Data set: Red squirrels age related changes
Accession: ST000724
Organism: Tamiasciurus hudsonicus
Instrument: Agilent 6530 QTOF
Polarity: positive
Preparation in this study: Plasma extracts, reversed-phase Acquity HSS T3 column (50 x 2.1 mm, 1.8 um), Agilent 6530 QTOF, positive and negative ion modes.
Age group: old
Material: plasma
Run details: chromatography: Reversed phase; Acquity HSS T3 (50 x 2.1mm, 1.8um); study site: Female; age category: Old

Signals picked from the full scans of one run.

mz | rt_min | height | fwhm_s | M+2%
287.634 | 22.01 | 1.3e4 | 3 | -
289.632 | 22.01 | 1.0e4 | 3 | -
558.295 | 22.01 | 5.7e3 | 4 | -
807.966 | 22.01 | 5.2e3 | 2 | -
270.280 | 22.01 | 5.0e3 | 3 | -
610.304 | 22.01 | 4.5e3 | 4 | -
546.796 | 22.01 | 4.4e3 | 3 | -
547.799 | 22.01 | 4.1e3 | 3 | -
573.310 | 22.01 | 4.0e3 | 4 | -
240.100 | 22.01 | 3.0e3 | 4 | -
806.966 | 22.01 | 2.9e3 | 3 | -
832.967 | 22.01 | 2.8e3 | 3 | -
184.073 | 22.02 | 4.3e3 | 4 | -
559.300 | 22.02 | 4.2e3 | 4 | -
976.623 | 22.02 | 3.1e3 | 4 | 82
813.981 | 22.03 | 4.1e3 | 3 | -
560.300 | 22.03 | 3.9e3 | 4 | -
810.976 | 22.03 | 3.6e3 | 3 | -
529.296 | 22.03 | 3.4e3 | 3 | -
290.633 | 22.03 | 2.6e3 | 4 | -
341.259 | 22.03 | 1.2e4 | 6 | -
551.313 | 22.03 | 1.0e4 | 3 | -
487.322 | 22.03 | 5.2e3 | 6 | -
997.621 | 22.03 | 5.1e3 | 3 | -
260.640 | 22.04 | 1.4e4 | 3 | -
258.624 | 22.04 | 6.7e3 | 4 | -
501.287 | 22.04 | 6.6e3 | 4 | -
300.633 | 22.04 | 5.1e3 | 3 | -
375.252 | 22.04 | 4.4e3 | 8 | -
563.313 | 22.04 | 3.7e3 | 3 | -
301.633 | 22.04 | 3.2e3 | 3 | -
299.633 | 22.04 | 3.1e3 | 3 | -
590.322 | 22.05 | 1.4e4 | 3 | -
382.274 | 22.05 | 8.5e3 | 5 | -
287.236 | 22.05 | 7.4e3 | 5 | -
303.648 | 22.05 | 3.5e3 | 3 | -
624.278 | 22.05 | 2.7e3 | 3 | -
361.245 | 22.05 | 2.7e3 | 4 | -
290.139 | 22.05 | 2.6e3 | 3 | -
270.623 | 22.06 | 6.1e3 | 4 | -
327.252 | 22.06 | 4.4e3 | 4 | -
101.965 | 22.06 | 3.4e3 | 15 | -
585.342 | 22.06 | 3.0e3 | 3 | -
524.279 | 22.07 | 1.4e4 | 3 | -
548.280 | 22.07 | 5.4e3 | 2 | -
531.345 | 22.07 | 4.4e3 | 5 | -
186.981 | 22.08 | 9.8e3 | 14 | 18
465.318 | 22.08 | 4.8e3 | 5 | -
142.988 | 22.08 | 3.7e3 | 8 | -
363.294 | 22.08 | 3.4e3 | 5 | -
239.153 | 22.08 | 2.8e3 | 3 | -
421.287 | 22.08 | 6.3e3 | 5 | -
857.494 | 22.08 | 5.2e3 | 2 | -
307.234 | 22.08 | 5.1e3 | 6 | -
371.269 | 22.08 | 4.0e3 | 2 | -
309.231 | 22.08 | 3.9e3 | 3 | -
455.296 | 22.08 | 3.9e3 | 4 | -
509.334 | 22.08 | 2.7e3 | 4 | -
532.346 | 22.08 | 2.7e3 | 2 | -
424.364 | 22.09 | 1.3e4 | 4 | -
145.954 | 22.09 | 1.2e4 | 13 | 15
493.317 | 22.09 | 9.4e3 | 3 | -
331.228 | 22.09 | 8.5e3 | 4 | -
407.334 | 22.09 | 8.0e3 | 5 | -
412.203 | 22.09 | 6.4e3 | 3 | -
416.370 | 22.09 | 5.6e3 | 3 | -
463.307 | 22.09 | 5.4e3 | 4 | -
508.340 | 22.09 | 4.8e3 | 4 | -
394.231 | 22.09 | 4.0e3 | 2 | -
575.376 | 22.09 | 3.5e3 | 3 | -
425.358 | 22.09 | 3.4e3 | 4 | -
359.221 | 22.09 | 3.3e3 | 3 | -
414.200 | 22.09 | 2.9e3 | 2 | -
449.301 | 22.09 | 2.7e3 | 2 | -
453.323 | 22.09 | 2.7e3 | 6 | -
447.302 | 22.09 | 2.5e3 | 4 | -
324.230 | 22.09 | 2.5e3 | 2 | -
353.203 | 22.10 | 1.2e4 | 3 | -
299.258 | 22.10 | 1.1e4 | 3 | -
451.361 | 22.10 | 1.0e4 | 4 | -
140.994 | 22.10 | 8.3e3 | 14 | -
459.311 | 22.10 | 5.7e3 | 4 | 41
245.160 | 22.10 | 3.6e3 | 3 | -
140.961 | 22.10 | 3.4e3 | 6 | -
313.270 | 22.10 | 2.9e3 | 3 | -
477.314 | 22.10 | 2.9e3 | 3 | -
535.334 | 22.10 | 2.6e3 | 4 | -
410.199 | 22.10 | 2.5e3 | 2 | -
436.770 | 22.11 | 6.9e3 | 3 | -
600.282 | 22.11 | 5.2e3 | 2 | -
283.175 | 22.11 | 3.4e3 | 2 | -
878.542 | 22.11 | 3.0e3 | 2 | -
619.399 | 22.11 | 2.8e3 | 2 | -
287.633 | 22.12 | 1.3e4 | 5 | -
289.633 | 22.12 | 1.1e4 | 10 | -
558.298 | 22.12 | 6.1e3 | 4 | -
604.295 | 22.12 | 6.0e3 | 3 | -
287.134 | 22.12 | 4.9e3 | 9 | -
610.309 | 22.12 | 3.5e3 | 3 | -
271.658 | 22.12 | 3.5e3 | 3 | -
576.264 | 22.12 | 3.1e3 | 5 | -
281.645 | 22.12 | 3.1e3 | 3 | -
807.966 | 22.13 | 1.6e4 | 4 | -
801.986 | 22.13 | 1.4e4 | 3 | -
550.303 | 22.13 | 7.1e3 | 5 | -
546.798 | 22.13 | 6.7e3 | 4 | -
806.966 | 22.13 | 6.7e3 | 4 | -
547.801 | 22.13 | 6.4e3 | 5 | -
540.817 | 22.13 | 4.4e3 | 4 | -
806.466 | 22.13 | 3.2e3 | 5 | -
623.440 | 22.13 | 3.1e3 | 3 | -
818.963 | 22.13 | 3.1e3 | 4 | -
810.979 | 22.14 | 1.1e4 | 4 | -
819.964 | 22.15 | 5.2e3 | 4 | -
560.300 | 22.16 | 7.6e3 | 6 | -
822.978 | 22.16 | 4.0e3 | 4 | -
813.985 | 22.16 | 3.6e3 | 6 | -
561.798 | 22.16 | 2.9e3 | 5 | -
558.798 | 22.16 | 2.6e3 | 4 | -
590.324 | 22.17 | 9.1e3 | 5 | -
556.443 | 22.17 | 6.4e3 | 6 | -
559.300 | 22.17 | 5.2e3 | 5 | -
563.314 | 22.17 | 5.2e3 | 4 | -
290.134 | 22.17 | 2.8e3 | 6 | -
291.648 | 22.18 | 1.3e4 | 5 | -
605.422 | 22.18 | 8.7e3 | 5 | -
955.578 | 22.18 | 5.4e3 | 3 | -
530.790 | 22.18 | 4.2e3 | 4 | -
979.582 | 22.18 | 3.6e3 | 3 | -
300.633 | 22.18 | 3.6e3 | 4 | -
540.808 | 22.18 | 3.1e3 | 3 | -
778.968 | 22.18 | 3.1e3 | 4 | -
279.796 | 22.18 | 2.6e3 | 6 | -
524.281 | 22.18 | 1.4e4 | 3 | -
973.626 | 22.18 | 1.4e4 | 2 | -
786.975 | 22.18 | 7.5e3 | 4 | -
258.624 | 22.18 | 7.4e3 | 4 | -
530.296 | 22.18 | 7.1e3 | 3 | -
995.611 | 22.18 | 6.5e3 | 3 | -
765.962 | 22.18 | 3.8e3 | 3 | -
184.073 | 22.18 | 3.6e3 | 6 | -
790.976 | 22.18 | 3.4e3 | 4 | -
300.636 | 22.18 | 3.3e3 | 6 | -
649.449 | 22.18 | 3.3e3 | 4 | -
600.467 | 22.18 | 3.1e3 | 6 | -
795.967 | 22.18 | 2.8e3 | 4 | -
265.252 | 22.18 | 2.7e3 | 7 | -
270.624 | 22.18 | 2.6e3 | 3 | -
534.351 | 22.19 | 9.9e3 | 4 | -
515.311 | 22.19 | 8.7e3 | 2 | -
536.301 | 22.19 | 8.0e3 | 4 | -
774.977 | 22.19 | 5.1e3 | 3 | -
506.294 | 22.19 | 4.6e3 | 2 | -
535.324 | 22.19 | 4.5e3 | 3 | -
429.779 | 22.19 | 4.1e3 | 8 | -
516.303 | 22.19 | 3.2e3 | 4 | -
538.298 | 22.19 | 3.0e3 | 5 | -
535.800 | 22.19 | 2.5e3 | 3 | -
297.148 | 22.20 | 5.8e3 | 3 | -
276.634 | 22.20 | 5.1e3 | 3 | -
556.333 | 22.20 | 4.6e3 | 3 | -
493.316 | 22.20 | 4.1e3 | 3 | -
240.100 | 22.20 | 4.0e3 | 4 | -
419.280 | 22.20 | 3.9e3 | 6 | -
417.778 | 22.20 | 3.1e3 | 3 | -
988.647 | 22.20 | 3.0e3 | 2 | -
960.646 | 22.20 | 2.8e3 | 3 | -
454.295 | 22.21 | 9.3e3 | 3 | -
289.252 | 22.21 | 3.6e3 | 4 | -
984.647 | 22.21 | 3.1e3 | 4 | 39
916.618 | 22.21 | 2.5e3 | 2 | -
463.304 | 22.22 | 1.1e4 | 4 | -
373.237 | 22.22 | 5.2e3 | 4 | -
576.276 | 22.22 | 3.7e3 | 4 | -
301.219 | 22.22 | 2.8e3 | 4 | -
507.330 | 22.23 | 1.4e4 | 6 | -
530.323 | 22.23 | 1.3e4 | 5 | -
297.242 | 22.23 | 5.8e3 | 5 | -
421.294 | 22.23 | 5.0e3 | 4 | -
600.280 | 22.23 | 4.9e3 | 3 | -
168.983 | 22.23 | 2.9e3 | 8 | -
605.295 | 22.23 | 2.7e3 | 8 | -
273.649 | 22.23 | 2.5e3 | 6 | -
465.317 | 22.23 | 8.9e3 | 6 | -
142.990 | 22.23 | 3.9e3 | 7 | -
610.310 | 22.23 | 2.6e3 | 7 | -
141.959 | 22.24 | 1.4e4 | 7 | -
551.356 | 22.24 | 1.3e4 | 3 | 15
415.320 | 22.24 | 6.7e3 | 3 | -
461.320 | 22.24 | 3.5e3 | 4 | -
685.411 | 22.24 | 2.8e3 | 3 | -
335.253 | 22.24 | 2.6e3 | 5 | -
140.994 | 22.25 | 9.8e3 | 7 | -
437.307 | 22.25 | 5.5e3 | 4 | -
590.424 | 22.25 | 5.2e3 | 3 | -
333.243 | 22.25 | 5.2e3 | 6 | -
375.253 | 22.25 | 4.4e3 | 4 | -
461.778 | 22.25 | 2.9e3 | 3 | -
110.009 | 22.25 | 2.6e3 | 7 | -
331.227 | 22.26 | 1.3e4 | 4 | -
145.955 | 22.26 | 1.2e4 | 7 | -
595.383 | 22.26 | 1.2e4 | 4 | 15
292.655 | 22.26 | 8.5e3 | 4 | -
309.241 | 22.26 | 8.0e3 | 5 | -
382.294 | 22.26 | 7.6e3 | 3 | -
463.312 | 22.26 | 7.3e3 | 2 | -
403.221 | 22.26 | 6.0e3 | 2 | -
116.986 | 22.26 | 5.6e3 | 6 | -
329.246 | 22.26 | 5.3e3 | 6 | -
473.338 | 22.26 | 4.7e3 | 3 | -
202.112 | 22.26 | 4.6e3 | 3 | -
167.013 | 22.26 | 4.5e3 | 6 | -
447.298 | 22.26 | 4.4e3 | 3 | -
101.965 | 22.26 | 4.2e3 | 7 | -
489.317 | 22.26 | 4.2e3 | 4 | -
126.985 | 22.26 | 4.0e3 | 6 | -
475.314 | 22.26 | 3.9e3 | 7 | -
421.191 | 22.26 | 3.9e3 | 2 | -
477.313 | 22.26 | 3.8e3 | 4 | -
357.240 | 22.26 | 3.4e3 | 4 | -
182.983 | 22.26 | 3.4e3 | 7 | -
337.237 | 22.26 | 3.0e3 | 5 | -
671.575 | 22.26 | 2.9e3 | 2 | -
491.331 | 22.26 | 2.8e3 | 4 | -
401.270 | 22.26 | 2.8e3 | 3 | -
345.241 | 22.26 | 2.5e3 | 5 | -
639.408 | 22.27 | 1.2e4 | 4 | 15
99.969 | 22.27 | 1.0e4 | 7 | -
281.247 | 22.27 | 9.3e3 | 7 | -
435.307 | 22.27 | 6.9e3 | 3 | -
305.246 | 22.27 | 6.8e3 | 6 | -
299.258 | 22.27 | 6.4e3 | 5 | -
485.326 | 22.27 | 6.3e3 | 4 | -
561.382 | 22.27 | 4.8e3 | 4 | -
439.320 | 22.27 | 4.0e3 | 4 | -
634.451 | 22.27 | 3.9e3 | 4 | -
879.743 | 22.27 | 3.7e3 | 4 | -
158.998 | 22.27 | 3.4e3 | 8 | -
349.246 | 22.27 | 3.1e3 | 3 | -
355.260 | 22.27 | 3.0e3 | 2 | -
493.338 | 22.27 | 2.7e3 | 3 | -
683.434 | 22.28 | 1.1e4 | 4 | -
363.253 | 22.28 | 7.8e3 | 2 | -
601.374 | 22.28 | 5.4e3 | 3 | -
576.283 | 22.28 | 4.4e3 | 2 | -
678.477 | 22.28 | 4.0e3 | 4 | -
411.292 | 22.28 | 4.0e3 | 4 | -
728.459 | 22.28 | 3.1e3 | 4 | -
722.500 | 22.28 | 2.8e3 | 4 | -
882.583 | 22.28 | 2.7e3 | 4 | -
341.267 | 22.28 | 2.7e3 | 3 | -
580.291 | 22.28 | 8.9e3 | 2 | -
592.334 | 22.28 | 7.8e3 | 5 | -
449.780 | 22.28 | 5.3e3 | 4 | -
536.301 | 22.28 | 4.0e3 | 5 | -
269.645 | 22.28 | 3.0e3 | 5 | -
297.148 | 22.29 | 1.5e4 | 6 | -
275.633 | 22.29 | 9.2e3 | 6 | -
277.632 | 22.29 | 8.8e3 | 5 | -
298.146 | 22.29 | 6.4e3 | 6 | -
296.148 | 22.29 | 4.1e3 | 6 | -
598.266 | 22.29 | 4.0e3 | 5 | -
502.337 | 22.29 | 3.2e3 | 3 | -
275.136 | 22.29 | 3.0e3 | 4 | -
771.475 | 22.30 | 1.0e4 | 4 | -
522.796 | 22.30 | 7.0e3 | 3 | -
599.438 | 22.30 | 3.9e3 | 5 | -
815.515 | 22.30 | 3.2e3 | 4 | -
770.961 | 22.31 | 8.0e3 | 4 | -
478.326 | 22.31 | 7.6e3 | 4 | -
523.798 | 22.31 | 6.1e3 | 5 | -
770.462 | 22.31 | 4.1e3 | 4 | -
297.649 | 22.32 | 4.5e3 | 7 | -
859.536 | 22.32 | 2.6e3 | 5 | -
949.623 | 22.33 | 1.3e4 | 3 | -
494.796 | 22.33 | 2.5e3 | 3 | -
971.607 | 22.33 | 6.8e3 | 3 | -
775.983 | 22.33 | 6.3e3 | 3 | -
528.819 | 22.33 | 5.3e3 | 3 | -
537.310 | 22.33 | 4.0e3 | 4 | -
778.991 | 22.33 | 3.3e3 | 3 | -
276.135 | 22.33 | 2.9e3 | 5 | -
997.641 | 22.33 | 2.7e3 | 5 | -
784.967 | 22.33 | 2.5e3 | 4 | -
417.752 | 22.34 | 1.4e4 | 3 | -
787.984 | 22.34 | 8.2e3 | 3 | -
476.276 | 22.34 | 7.8e3 | 3 | -
297.239 | 22.34 | 6.3e3 | 3 | -
439.190 | 22.34 | 6.2e3 | 3 | 40
301.215 | 22.34 | 5.6e3 | 4 | -
790.991 | 22.34 | 5.0e3 | 3 | -
255.213 | 22.34 | 4.6e3 | 2 | -
975.644 | 22.34 | 4.6e3 | 2 | -
375.251 | 22.34 | 3.7e3 | 4 | -
796.971 | 22.34 | 3.3e3 | 4 | -
173.133 | 22.34 | 3.0e3 | 3 | -
426.740 | 22.34 | 2.6e3 | 3 | -
480.310 | 22.35 | 1.5e4 | 3 | -
277.216 | 22.35 | 1.3e4 | 3 | -
405.753 | 22.35 | 4.2e3 | 3 | -
974.655 | 22.35 | 3.1e3 | 4 | -
791.984 | 22.35 | 2.9e3 | 3 | -
550.805 | 22.35 | 2.6e3 | 3 | -
574.322 | 22.36 | 3.6e3 | 5 | -
813.495 | 22.36 | 3.3e3 | 3 | -
315.165 | 22.36 | 2.8e3 | 3 | -
815.998 | 22.36 | 2.5e3 | 3 | -
565.330 | 22.37 | 9.7e3 | 3 | -
301.642 | 22.37 | 9.7e3 | 3 | -
393.751 | 22.37 | 7.4e3 | 3 | -
302.641 | 22.37 | 4.8e3 | 4 | -
300.640 | 22.37 | 4.4e3 | 4 | -
479.332 | 22.37 | 3.9e3 | 7 | -
586.309 | 22.37 | 3.6e3 | 5 | -
418.759 | 22.37 | 3.1e3 | 2 | -
584.312 | 22.37 | 2.8e3 | 3 | -
630.317 | 22.37 | 2.8e3 | 2 | -
384.194 | 22.37 | 2.5e3 | 3 | -
534.352 | 22.38 | 1.3e4 | 3 | -
309.137 | 22.38 | 1.2e4 | 3 | 45
594.372 | 22.38 | 9.2e3 | 3 | -
336.323 | 22.38 | 7.2e3 | 3 | -
556.339 | 22.38 | 7.1e3 | 3 | -
648.391 | 22.38 | 6.6e3 | 3 | -
576.292 | 22.38 | 4.1e3 | 5 | -
299.258 | 22.38 | 4.1e3 | 5 | -
626.298 | 22.38 | 3.6e3 | 4 | -
253.216 | 22.38 | 3.6e3 | 3 | -
463.313 | 22.38 | 3.3e3 | 5 | -
368.425 | 22.38 | 2.5e3 | 9 | -
321.240 | 22.38 | 1.0e4 | 4 | -
376.319 | 22.38 | 9.8e3 | 3 | -
335.256 | 22.38 | 8.8e3 | 4 | -
304.656 | 22.38 | 7.2e3 | 3 | -
447.309 | 22.38 | 6.2e3 | 4 | -
357.241 | 22.38 | 5.7e3 | 3 | -
305.245 | 22.38 | 5.2e3 | 4 | -
552.331 | 22.38 | 3.0e3 | 4 | -
433.302 | 22.38 | 3.0e3 | 4 | -
493.332 | 22.38 | 2.9e3 | 4 | -
347.258 | 22.38 | 2.8e3 | 5 | -
182.982 | 22.38 | 2.7e3 | 5 | -
141.959 | 22.39 | 1.3e4 | 6 | -
309.241 | 22.39 | 7.2e3 | 3 | -
293.209 | 22.39 | 5.7e3 | 3 | -
269.239 | 22.39 | 5.1e3 | 3 | -
280.262 | 22.39 | 5.0e3 | 8 | -
101.965 | 22.39 | 4.9e3 | 14 | -
879.740 | 22.39 | 4.7e3 | 3 | -
489.323 | 22.39 | 4.7e3 | 4 | -
116.986 | 22.39 | 4.4e3 | 5 | -
302.244 | 22.39 | 4.1e3 | 2 | -
371.294 | 22.39 | 4.1e3 | 2 | -
671.575 | 22.39 | 3.8e3 | 3 | -
179.071 | 22.39 | 3.7e3 | 2 | -
487.342 | 22.39 | 3.6e3 | 3 | -
323.251 | 22.39 | 3.6e3 | 4 | -
167.013 | 22.39 | 3.5e3 | 13 | -
126.986 | 22.39 | 3.4e3 | 13 | -
363.308 | 22.39 | 3.4e3 | 3 | -
349.268 | 22.39 | 3.3e3 | 3 | -
182.980 | 22.39 | 3.2e3 | 11 | -
331.234 | 22.39 | 2.6e3 | 4 | -
110.009 | 22.39 | 2.5e3 | 12 | -
140.961 | 22.39 | 2.5e3 | 7 | -
374.304 | 22.40 | 9.0e3 | 3 | -
506.359 | 22.40 | 8.8e3 | 2 | -
352.320 | 22.40 | 5.1e3 | 3 | -
475.333 | 22.40 | 3.2e3 | 5 | -
424.361 | 22.40 | 3.1e3 | 3 | -
531.358 | 22.40 | 2.7e3 | 3 | -
289.253 | 22.41 | 9.4e3 | 4 | -
104.107 | 22.41 | 5.7e3 | 18 | -
472.351 | 22.41 | 3.0e3 | 3 | -
606.311 | 22.42 | 7.5e3 | 6 | -
612.325 | 22.42 | 4.5e3 | 7 | -
578.284 | 22.42 | 4.1e3 | 7 | -
468.387 | 22.42 | 3.6e3 | 3 | -
272.665 | 22.42 | 2.8e3 | 3 | -
290.639 | 22.43 | 1.5e4 | 4 | -
517.371 | 22.43 | 1.5e4 | 3 | -
805.007 | 22.43 | 1.4e4 | 3 | -
288.641 | 22.43 | 1.2e4 | 5 | -
810.986 | 22.43 | 1.1e4 | 3 | -
560.312 | 22.43 | 6.6e3 | 5 | -
549.818 | 22.43 | 6.0e3 | 4 | -
809.986 | 22.43 | 4.8e3 | 3 | -
625.454 | 22.43 | 3.9e3 | 3 | -
533.835 | 22.43 | 3.3e3 | 3 | -
803.996 | 22.43 | 2.9e3 | 3 | -
624.285 | 22.43 | 2.6e3 | 5 | -
240.100 | 22.43 | 2.6e3 | 4 | -
809.492 | 22.43 | 2.5e3 | 3 | -
561.392 | 22.43 | 1.2e4 | 4 | -
548.813 | 22.43 | 5.5e3 | 3 | -
288.142 | 22.43 | 5.4e3 | 5 | -
556.440 | 22.43 | 3.5e3 | 4 | -
272.667 | 22.43 | 3.3e3 | 3 | -
546.816 | 22.43 | 2.6e3 | 2 | -
605.425 | 22.44 | 9.5e3 | 4 | -
